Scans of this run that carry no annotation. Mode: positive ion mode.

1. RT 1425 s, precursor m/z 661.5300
mass/charge  height
155.1166  32
171.1264  27
172.1101  99
490.4548  28
496.6657  23
577.1327  24
603.2274  25
617.4164  39
629.4572  25
643.4620  69
644.3359  82
645.4655  27
650.6843  28
652.5585  100

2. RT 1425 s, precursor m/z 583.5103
mass/charge  height
92.0503  11
120.9815  13
135.8725  11
171.1417  14
227.7822  14
297.1273  30
333.9970  11
393.3696  13
394.0937  16
407.4322  14
448.3605  12
471.1349  20
527.1932  100
528.2119  13

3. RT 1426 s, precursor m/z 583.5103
mass/charge  height
171.1364  4
219.2094  4
399.3875  9
496.5831  4
509.3322  5
525.4333  7
526.4867  11
527.3294  100
528.2621  15
565.5531  11
566.4517  13

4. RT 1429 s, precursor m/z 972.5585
mass/charge  height
281.2231  6
410.3551  7
610.5177  9
643.4448  100
769.3910  5
882.7296  8
894.8345  7
914.4666  5
923.5059  25
930.7406  7
937.3431  10
940.7452  14
954.3727  9
970.8064  10

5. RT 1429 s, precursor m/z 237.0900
mass/charge  height
97.1021  4
116.9691  70
123.1180  4
134.9798  10
135.1180  5
195.0379  100
219.2129  19

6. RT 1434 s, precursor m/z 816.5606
mass/charge  height
184.1163  15
195.0190  29
309.2980  18
375.3784  31
400.2875  13
676.7018  13
727.6233  19
741.6722  18
756.4885  20
781.6494  13
785.4790  16
795.3661  47
798.6156  21
799.6842  100

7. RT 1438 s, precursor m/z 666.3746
mass/charge  height
271.2078  7
279.1166  9
335.1797  11
433.1581  4
453.1263  7
509.1892  38
565.2525  17
621.3151  100

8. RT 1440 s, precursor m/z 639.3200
mass/charge  height
297.1274  6
353.1902  23
527.2001  39
583.2628  100
639.3256  72

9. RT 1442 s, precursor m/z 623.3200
mass/charge  height
147.1178  22
148.1211  14
244.9991  21
246.0029  6
247.0044  4
321.0308  7
322.0343  5
377.0934  9
378.0976  12
379.0995  6
433.1573  36
434.1604  69
435.1628  41
623.3217  100

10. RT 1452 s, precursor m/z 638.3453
mass/charge  height
393.0894  9
394.0933  7
525.1838  8
526.1873  26
581.2475  13
582.2507  100

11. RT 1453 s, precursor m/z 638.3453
mass/charge  height
581.2767  15
582.2554  100
583.2715  16
621.2717  14

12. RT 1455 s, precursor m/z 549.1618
mass/charge  height
116.9763  100
433.1939  5
491.4584  7
493.1411  11
531.4358  9

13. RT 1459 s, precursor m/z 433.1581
mass/charge  height
215.0842  8
223.0059  9
244.9740  11
279.0672  31
318.9055  4
320.9110  50
322.9582  13
335.2149  7
377.0760  100
378.0650  7
415.2863  11
416.3120  5

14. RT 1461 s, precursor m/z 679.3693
mass/charge  height
175.1567  22
212.1114  21
219.0055  20
220.1412  33
276.2128  18
277.3276  16
296.2564  16
399.4297  18
423.2077  23
621.6443  18
626.4291  16
644.1783  32
661.4697  72
662.5439  100

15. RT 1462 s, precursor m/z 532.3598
mass/charge  height
375.1748  97
431.2375  100
487.3005  45
532.3593  8

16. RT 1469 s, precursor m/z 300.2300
mass/charge  height
229.2059  6
240.2327  20
242.1851  6
243.2274  7
244.2715  4
245.2393  6
254.2556  5
265.1808  10
268.2032  21
272.2423  41
281.3031  20
282.2290  89
283.2560  100
292.1803  5

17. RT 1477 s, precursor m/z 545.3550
mass/charge  height
485.2875  17
486.2748  60
488.2406  5
489.2324  12
499.3076  10
500.2745  100
513.4180  4
527.4391  22
528.3188  6

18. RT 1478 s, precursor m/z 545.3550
mass/charge  height
387.2943  6
388.2441  5
485.4453  22
486.2976  56
489.3138  15
499.3676  7
500.2615  100
527.2915  13
528.3967  8

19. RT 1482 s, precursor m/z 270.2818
mass/charge  height
158.1351  100
238.2830  21
252.1389  22
253.2206  6

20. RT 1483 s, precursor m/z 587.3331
mass/charge  height
331.2395  17
339.3181  47
340.3184  78
341.3193  64
431.3628  7
499.3967  9
500.3022  22
511.5271  22
524.3167  17
529.3211  100
531.3379  10
569.5789  32
570.5840  12
575.4166  10

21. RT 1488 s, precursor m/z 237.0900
mass/charge  height
116.9690  70
134.9796  12
195.0377  100

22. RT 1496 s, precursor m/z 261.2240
mass/charge  height
121.0711  5
135.0644  9
147.0587  5
149.1364  14
161.0903  6
163.0694  17
173.0583  6
177.0905  9
187.1074  4
233.2311  5
243.1522  100

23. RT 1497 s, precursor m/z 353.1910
mass/charge  height
83.0947  67
158.9364  32
211.0197  16
215.0636  22
223.0618  6
263.1972  34
279.2446  6
281.1725  79
297.1115  26
299.2029  9
307.3164  7
317.3589  9
335.2890  100
336.2747  38

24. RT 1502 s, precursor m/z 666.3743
mass/charge  height
271.2078  7
279.1165  10
335.1797  10
433.1572  4
453.1257  7
509.1890  39
565.2521  16
621.3149  100

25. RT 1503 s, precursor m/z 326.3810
mass/charge  height
97.0598  2
111.0678  1
153.1911  1
168.9941  1
193.1502  2
211.1500  1
225.1814  1
250.8062  1
273.1802  3
291.2380  10
294.2745  1
308.2763  7
309.2379  13
326.3856  100

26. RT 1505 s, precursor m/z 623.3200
mass/charge  height
147.1176  3
148.1208  1
189.1657  1
244.9998  2
295.1122  1
296.1152  1
377.0942  2
378.0968  2
379.1004  1
433.1572  10
434.1603  20
435.1626  11
623.3215  100

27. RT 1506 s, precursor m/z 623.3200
mass/charge  height
272.1908  9
335.1645  7
336.1905  9
337.1544  7
361.0712  6
417.0929  35
433.1996  12
434.1449  20
435.1713  10
510.2050  21
511.2006  29
566.3053  22
567.2672  100
623.3259  55

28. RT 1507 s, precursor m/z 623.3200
mass/charge  height
242.1663  5
272.1604  9
335.0840  6
336.1944  11
337.1607  8
361.1714  6
417.1655  40
433.1726  17
434.1548  25
435.1979  10
510.2063  22
511.1916  35
566.3237  32
567.2614  100

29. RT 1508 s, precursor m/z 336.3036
mass/charge  height
149.1305  9
163.2137  7
233.2037  8
234.1475  11
238.2240  9
252.2381  11
266.2191  7
272.2292  8
276.2993  7
280.1752  11
281.1674  11
301.3475  33
318.2865  50
319.3620  100

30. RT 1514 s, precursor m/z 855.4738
mass/charge  height
614.1576  15
670.1929  67
726.2236  100

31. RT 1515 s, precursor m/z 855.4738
mass/charge  height
614.1415  14
670.2632  72
726.2520  100

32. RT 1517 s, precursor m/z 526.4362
mass/charge  height
327.1429  100
339.2850  12
340.3001  5
470.1896  8
507.5430  5
508.5910  10
509.3882  63

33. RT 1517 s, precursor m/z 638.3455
mass/charge  height
393.0893  9
394.0923  8
525.1837  9
526.1870  26
581.2466  13
582.2504  100

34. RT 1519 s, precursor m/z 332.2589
mass/charge  height
91.0550  4
240.2704  6
302.2478  100

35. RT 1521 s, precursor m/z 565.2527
mass/charge  height
215.1152  4
241.2919  5
271.1835  10
279.0659  6
335.1927  18
453.1552  8
509.2393  100

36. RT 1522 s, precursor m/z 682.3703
mass/charge  height
147.1172  4
245.1257  8
337.0265  8
393.0887  15
525.1840  31
581.2472  100
637.3103  12
650.2345  4

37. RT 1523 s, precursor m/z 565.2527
mass/charge  height
215.1040  6
271.1685  12
279.1567  6
335.1466  19
453.0665  9
509.1946  100

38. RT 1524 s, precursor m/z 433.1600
mass/charge  height
154.0797  16
171.1090  39
215.0602  5
222.9667  4
244.9495  8
278.9820  15
320.9250  28
335.1844  5
377.0603  55
381.2993  6
398.3336  32
399.2729  6
415.3241  12
416.3567  100

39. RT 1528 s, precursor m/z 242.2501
mass/charge  height
88.1165  88
99.1126  8
102.0789  47
130.0930  19
135.0788  39
149.1487  25
172.1810  43
174.1009  9
185.1901  12
186.1674  23
188.2039  19
200.1927  31
210.2109  58
224.2171  100

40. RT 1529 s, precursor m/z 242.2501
mass/charge  height
111.0293  18
116.1395  28
130.1284  15
135.0980  12
152.0629  12
152.9702  15
186.2391  32
188.2278  30
200.1620  72
208.0787  13
210.1940  50
213.9287  51
224.1967  100
225.1184  41

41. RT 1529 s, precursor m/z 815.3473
mass/charge  height
116.9688  30
173.0974  14
174.1000  6
184.0747  28
195.0374  100
201.0921  7
233.1203  5
283.2644  6
649.2344  5
650.2420  26
682.2640  6
706.3032  22

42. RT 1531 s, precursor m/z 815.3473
mass/charge  height
194.9668  100
289.1490  6
290.1891  9
551.2122  6
611.5293  5
630.4478  5
639.4203  26
681.3457  8
682.2499  20
736.3711  5
737.4000  14
738.4539  81
797.1027  10
798.4545  9

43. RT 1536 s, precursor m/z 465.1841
mass/charge  height
213.0222  28
258.9841  100
409.1384  33

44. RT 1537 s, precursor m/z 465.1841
mass/charge  height
212.9900  24
258.9481  100
409.1087  31

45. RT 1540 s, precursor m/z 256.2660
mass/charge  height
114.1149  5
144.0820  6
157.9846  6
184.1587  13
186.1431  7
196.2081  7
201.1945  11
210.1963  7
220.2223  28
221.1981  6
224.1777  10
228.1920  5
238.2273  100
239.2166  11

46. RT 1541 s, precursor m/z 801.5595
mass/charge  height
203.1618  7
219.1300  100
560.2108  5
728.3944  10
783.7543  10
784.5242  25

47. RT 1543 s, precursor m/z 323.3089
mass/charge  height
137.1267  6
151.0756  6
193.1451  6
221.2176  6
225.1026  6
235.2204  6
239.2108  6
249.2692  6
267.2128  10
277.2420  15
278.2256  66
291.2296  8
295.2630  7
305.2350  100

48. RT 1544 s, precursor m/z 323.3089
mass/charge  height
123.1617  7
165.1534  8
179.1227  4
211.1090  5
235.2263  6
253.3085  4
263.2840  7
267.2321  7
278.2303  52
287.3235  19
291.2455  5
295.3196  4
305.2437  100
306.2417  4

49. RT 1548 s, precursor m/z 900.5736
mass/charge  height
566.3580  17
567.6846  12
582.3197  14
601.5818  15
603.6688  23
621.4132  100
622.3312  75
623.4298  79
627.5582  17
768.5905  12
815.3599  22
844.5281  12
882.4553  30
890.2527  15

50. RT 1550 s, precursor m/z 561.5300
mass/charge  height
246.2246  8
264.3148  17
265.3281  12
280.2300  64
281.2164  100
282.2481  39
543.3342  13
544.6649  6

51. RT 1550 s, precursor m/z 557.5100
mass/charge  height
278.2641  100
353.1772  8
398.2821  13
419.7173  8
433.4723  12
441.4403  8
485.5774  13
497.2623  8
501.2924  60
521.3398  12
522.5541  14
523.5808  10
539.6531  29
540.5361  69

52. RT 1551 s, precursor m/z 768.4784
mass/charge  height
432.2911  12
433.2912  11
487.2804  16
488.3419  42
489.3827  43
523.4691  5
583.3770  11
627.6162  48
639.3528  45
696.4115  100
709.6118  5
712.4409  4

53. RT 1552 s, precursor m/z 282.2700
mass/charge  height
245.1983  6
246.1744  7
247.2132  41
264.2097  10
265.1975  100

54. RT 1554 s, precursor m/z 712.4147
mass/charge  height
245.2519  7
263.2487  9
280.2528  36
433.1894  100
695.5168  42
703.9233  4

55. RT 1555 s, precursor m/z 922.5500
mass/charge  height
324.2086  41
506.2631  100
534.2764  17
552.0542  14
612.0491  25
642.8187  35
643.5961  20
760.4587  19
775.9301  24
846.5070  15
850.3120  13
878.5337  19
904.3368  49
905.6107  19

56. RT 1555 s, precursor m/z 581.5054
mass/charge  height
147.1179  8
239.0484  6
337.0259  41
393.0891  59
469.1212  22
525.1837  100

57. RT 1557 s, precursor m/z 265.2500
mass/charge  height
109.0476  8
110.1348  12
123.1512  7
135.0689  6
136.1562  6
137.1466  8
149.1716  7
150.0991  8
151.1203  13
153.1057  6
166.1865  10
245.2980  10
246.2794  31
247.2477  100

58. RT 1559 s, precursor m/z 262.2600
mass/charge  height
109.1445  12
135.1361  10
147.1026  9
149.1629  21
163.1519  18
175.2018  4
177.1758  5
189.1900  9
207.2443  5
245.2163  100

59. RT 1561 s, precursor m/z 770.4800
mass/charge  height
184.0596  12
336.2489  8
338.1553  35
433.1274  8
489.4209  6
491.5222  9
580.4214  6
629.5893  100
631.0209  33
641.1255  15
714.3066  19
725.6229  7
752.5493  7
753.3965  14

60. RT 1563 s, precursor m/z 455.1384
mass/charge  height
171.0831  1
185.0913  2
199.1117  2
227.1186  1
248.9784  1
315.0014  1
375.1898  17
391.1589  3
395.2188  2
399.0491  6
419.1984  2
423.2879  3
437.3209  8
455.1447  100

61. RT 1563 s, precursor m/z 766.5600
mass/charge  height
375.1745  100
431.2373  91
487.3002  26

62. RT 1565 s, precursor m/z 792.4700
mass/charge  height
302.1880  86
303.1952  90
304.1688  38
456.2636  7
511.2116  18
512.2255  30
513.2405  36
521.5814  12
612.6920  6
651.5541  100
774.4532  13

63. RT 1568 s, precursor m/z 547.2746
mass/charge  height
275.1878  11
280.2715  8
309.3615  11
407.4014  69
445.3579  8
487.3976  19
489.1556  10
490.2736  15
491.2179  76
515.4054  10
529.4143  100
530.5029  29
531.1677  7
538.6417  12

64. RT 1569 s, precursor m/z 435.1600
mass/charge  height
216.1877  10
223.0412  7
223.9974  10
244.9420  14
279.0688  13
280.1019  34
281.1467  8
321.0247  21
322.0064  30
323.0012  11
377.1008  28
378.1002  100
379.0887  41
435.1581  25

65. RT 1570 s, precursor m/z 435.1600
mass/charge  height
216.1312  12
223.0541  7
224.0557  10
244.9718  13
245.9780  8
279.1029  13
280.0836  32
281.1136  8
321.0194  20
322.0144  30
322.9996  11
377.1296  25
378.0986  100
379.0894  38

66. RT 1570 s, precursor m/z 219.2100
mass/charge  height
83.0908  6
93.0778  30
107.0688  68
109.0414  19
121.0703  76
123.0843  26
135.0452  100
137.0809  23
149.0845  85
151.1437  6
163.0714  68
177.0409  30
191.2013  8

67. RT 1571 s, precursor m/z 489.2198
mass/charge  height
117.0109  5
147.0218  8
165.0323  3
321.0311  36
377.0945  76
433.1575  38
489.2203  100

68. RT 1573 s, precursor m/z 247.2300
mass/charge  height
122.0878  31
134.1226  50
148.0465  58
149.1265  38
150.1626  45
161.1750  50
162.1023  97
163.1081  71
164.0885  49
175.1725  40
176.2088  100
190.1387  64
191.1414  50
204.1797  42

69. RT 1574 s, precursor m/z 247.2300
mass/charge  height
122.1485  28
133.1088  24
148.1336  55
149.0496  34
150.1723  31
161.1093  25
162.0950  78
163.2102  65
175.1807  30
176.1295  100
177.1897  38
190.1593  56
191.1985  31
204.2334  29

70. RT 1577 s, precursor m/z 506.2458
mass/charge  height
433.2183  5
487.5800  5
488.5451  20
489.2498  100

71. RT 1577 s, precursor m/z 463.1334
mass/charge  height
160.1270  7
235.2018  7
323.3235  10
375.3619  9
391.4669  8
399.2134  7
401.3167  10
407.1716  10
417.3618  11
420.3327  7
427.2756  15
431.3975  9
445.3842  100
446.1863  45

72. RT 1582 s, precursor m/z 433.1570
mass/charge  height
244.9490  4
279.1299  11
321.0445  13
335.1846  13
377.0765  100

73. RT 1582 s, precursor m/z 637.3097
mass/charge  height
337.0259  6
393.0893  16
525.1842  31
581.2477  100
637.3106  18

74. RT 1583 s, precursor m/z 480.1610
mass/charge  height
200.9542  66
283.1966  13
286.1990  100
332.2699  10
339.2928  24
355.2173  13
432.2378  17
434.8112  14
435.4547  13
436.4548  25
437.3320  14
451.2934  23
462.2850  97
463.4071  34

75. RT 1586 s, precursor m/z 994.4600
mass/charge  height
367.2722  30
532.3152  24
580.3906  25
581.7335  30
621.4419  26
713.4336  100
794.3677  34
840.7750  26
910.3135  55
931.1536  33
941.7115  25
950.7103  27
954.9873  31
962.9702  33

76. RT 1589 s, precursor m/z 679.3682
mass/charge  height
432.3789  34
491.5102  30
505.4824  21
517.3669  25
550.4657  53
581.4250  28
605.3793  53
617.4520  33
621.5571  38
623.3715  28
635.7274  43
661.7053  100
662.6425  37
669.0333  32

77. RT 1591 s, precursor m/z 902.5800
mass/charge  height
415.2697  22
605.5452  40
622.1264  20
624.5306  19
631.5091  30
683.5538  28
702.4646  37
767.0642  24
798.8776  44
858.6514  36
867.3435  24
871.5726  37
885.3694  100
887.4835  35

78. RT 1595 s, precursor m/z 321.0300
mass/charge  height
83.0537  7
137.1407  7
146.9722  100
165.0505  11
175.0462  14
179.1424  8
209.1370  7
223.0213  17
241.0362  50
255.0126  15
265.1025  26
275.3434  9
285.3161  18
303.3150  73

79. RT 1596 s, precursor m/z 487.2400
mass/charge  height
217.1008  34
235.1115  100
281.0726  73
375.1753  8
431.1783  4
487.2420  60

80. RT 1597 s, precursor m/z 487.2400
mass/charge  height
217.0872  5
235.1209  54
281.0542  100
431.2332  34

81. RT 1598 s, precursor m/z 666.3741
mass/charge  height
271.2076  7
279.1165  9
335.1797  12
433.1579  4
453.1260  7
509.1892  39
565.2519  16
621.3149  100

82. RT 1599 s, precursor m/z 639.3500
mass/charge  height
394.0927  8
395.0946  7
526.1873  12
527.1899  27
582.2501  22
583.2528  100

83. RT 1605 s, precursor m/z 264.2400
mass/charge  height
81.0662  5
95.1305  7
109.0611  9
110.0622  5
123.0702  7
135.1062  5
149.1554  8
150.0774  6
151.1579  5
163.0680  5
164.1123  6
166.1696  6
245.2446  18
246.2050  100

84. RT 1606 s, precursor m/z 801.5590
mass/charge  height
203.1369  5
219.1265  100
728.5487  11
784.4061  35

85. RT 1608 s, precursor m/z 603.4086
mass/charge  height
368.1457  11
386.1519  11
545.3514  100
546.6528  5
585.5388  8

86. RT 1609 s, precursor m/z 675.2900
mass/charge  height
198.9937  4
200.9906  22
239.0486  8
277.0226  8
283.2654  6
332.0924  6
333.0857  47
351.0961  5
389.1489  23
451.0327  6
507.0957  45
562.1643  8
563.1591  100
619.2229  28

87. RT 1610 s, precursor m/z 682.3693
mass/charge  height
206.0596  11
256.1118  6
283.1481  10
312.1751  11
371.2021  8
430.2401  7
525.1857  11
581.2476  100
637.3106  63

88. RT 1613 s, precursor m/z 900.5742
mass/charge  height
439.2926  10
509.4569  19
565.3224  17
585.2960  13
600.4423  15
621.3574  100
659.4907  10
670.2913  20
671.6116  17
812.5005  11
841.6202  16
844.5684  48
882.9954  15
883.9434  15

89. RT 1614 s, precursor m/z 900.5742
mass/charge  height
227.2265  11
402.2084  9
523.6298  9
564.9633  10
621.3661  100
623.2909  8
632.8258  9
723.1466  9
770.5640  13
813.3879  18
844.7318  10
856.7664  11
864.5704  9
873.1600  17

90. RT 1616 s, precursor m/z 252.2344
mass/charge  height
117.1118  10
118.0142  10
125.9863  14
149.0426  10
161.0502  19
181.1710  13
184.1097  20
192.1875  10
194.9545  14
210.2620  19
217.1216  14
234.2378  100
235.0327  22

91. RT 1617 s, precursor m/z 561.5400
mass/charge  height
263.2647  8
280.2502  36
281.2760  11
282.2111  15
331.0988  9
404.4915  5
473.4009  4
505.1385  28
506.2814  6
509.4710  4
526.6173  23
527.5403  7
543.5900  8
544.5573  100

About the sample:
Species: Mus musculus
Acquired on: LTQ Orbitrap Velos
Preparation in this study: Lipid extraction from about 2x10^5 dendritic cells; LC-MS in positive ion mode on an LTQ Orbitrap Velos.
Treatment: West Nile virus wild type (WNV-NY)
Method: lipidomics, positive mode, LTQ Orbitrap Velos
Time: 8 h
Material: dendritic cells
Title: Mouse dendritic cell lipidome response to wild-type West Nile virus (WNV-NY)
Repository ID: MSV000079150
